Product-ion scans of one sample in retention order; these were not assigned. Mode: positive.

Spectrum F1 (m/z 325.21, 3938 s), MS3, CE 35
mz | norm. int.
108.8181 | 18
142.0799 | 9
152.6055 | 33
173.2902 | 8
187.2309 | 11
231.3256 | 18
237.1117 | 19
247.2524 | 46
279.2118 | 14
281.2230 | 26
295.8640 | 8
305.4456 | 8
307.2994 | 100

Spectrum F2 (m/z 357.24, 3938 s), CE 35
mz | norm. int.
130.9096 | 1
200.9086 | 2
213.1421 | 2
231.1784 | 2
245.2806 | 5
267.8722 | 4
303.2386 | 2
308.2105 | 3
311.2996 | 4
321.3105 | 6
329.2551 | 1
339.2639 | 100
339.9566 | 1

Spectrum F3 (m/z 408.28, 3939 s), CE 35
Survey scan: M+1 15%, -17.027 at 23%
mz | norm. int.
169.0668 | 14
233.2782 | 10
271.1135 | 34
292.1524 | 12
322.0730 | 61
323.3491 | 8
327.3927 | 16
337.2859 | 29
338.2735 | 43
343.0780 | 61
348.9814 | 11
354.9651 | 23
359.1369 | 70
366.4192 | 34
367.2827 | 18
373.2697 | 11
391.2395 | 100

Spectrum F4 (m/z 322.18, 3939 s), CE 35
mz | norm. int.
110.9181 | 29
136.8779 | 49
235.2130 | 28
273.0922 | 52
276.3428 | 33
286.1554 | 77
287.0710 | 96
303.9995 | 100

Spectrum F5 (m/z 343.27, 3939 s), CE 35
mz | norm. int.
162.9916 | 1
188.9859 | 2
215.2629 | 2
219.2755 | 2
254.9800 | 6
264.9736 | 1
267.1575 | 3
289.0853 | 2
300.8983 | 2
315.2954 | 2
325.2243 | 100

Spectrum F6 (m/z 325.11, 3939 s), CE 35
mz | norm. int.
138.9276 | 1
169.2124 | 3
177.1904 | 2
199.0863 | 4
209.0541 | 4
212.0995 | 3
213.1155 | 3
228.9991 | 3
235.0428 | 2
246.9507 | 2
258.9695 | 3
265.2558 | 2
268.2014 | 100
269.2401 | 90
270.9803 | 2
277.0326 | 2
283.2668 | 2
287.0742 | 1
289.0506 | 16
304.3597 | 2
307.1529 | 31

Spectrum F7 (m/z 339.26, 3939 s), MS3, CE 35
mz | norm. int.
104.9632 | 3
145.0730 | 3
158.8470 | 3
161.3736 | 3
175.0193 | 6
177.3038 | 3
179.0753 | 2
187.2547 | 3
203.1988 | 6
213.3601 | 4
215.4553 | 4
217.0273 | 2
227.3176 | 4
231.0279 | 5
243.4189 | 3
245.1897 | 9
285.0688 | 5
295.4540 | 2
301.2151 | 2
302.7682 | 2
303.3960 | 8
321.3682 | 100

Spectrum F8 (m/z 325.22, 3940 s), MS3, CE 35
mz | norm. int.
117.0523 | 7
123.1642 | 14
135.1384 | 13
137.1649 | 18
168.9618 | 24
213.0731 | 5
233.2202 | 16
239.2531 | 24
243.4590 | 7
247.2849 | 65
251.3922 | 62
269.3235 | 8
289.0049 | 17
307.3582 | 100

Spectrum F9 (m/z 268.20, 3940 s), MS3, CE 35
mz | norm. int.
120.1779 | 5
212.1475 | 100
213.1417 | 21
252.4290 | 4

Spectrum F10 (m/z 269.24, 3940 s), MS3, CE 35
mz | norm. int.
122.2156 | 3
184.9365 | 6
192.5988 | 5
212.1581 | 13
213.1703 | 100
239.1736 | 3
253.3388 | 4

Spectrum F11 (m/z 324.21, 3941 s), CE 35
mz | norm. int.
184.0750 | 2
212.1995 | 3
268.2405 | 100
306.1506 | 2

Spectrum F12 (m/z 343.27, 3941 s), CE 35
mz | norm. int.
144.9083 | 2
168.8443 | 2
171.1593 | 2
183.0162 | 1
191.2255 | 3
227.0553 | 2
229.2499 | 3
237.1110 | 1
248.1472 | 1
250.1805 | 2
252.9073 | 3
255.2002 | 3
259.2704 | 2
269.1755 | 2
273.1653 | 2
279.7915 | 2
297.2615 | 1
308.2695 | 2
325.1472 | 100

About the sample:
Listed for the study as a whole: food metagenome, blank sample
Acquired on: LTQ-FT (Thermo Fisher Scientific)
Sample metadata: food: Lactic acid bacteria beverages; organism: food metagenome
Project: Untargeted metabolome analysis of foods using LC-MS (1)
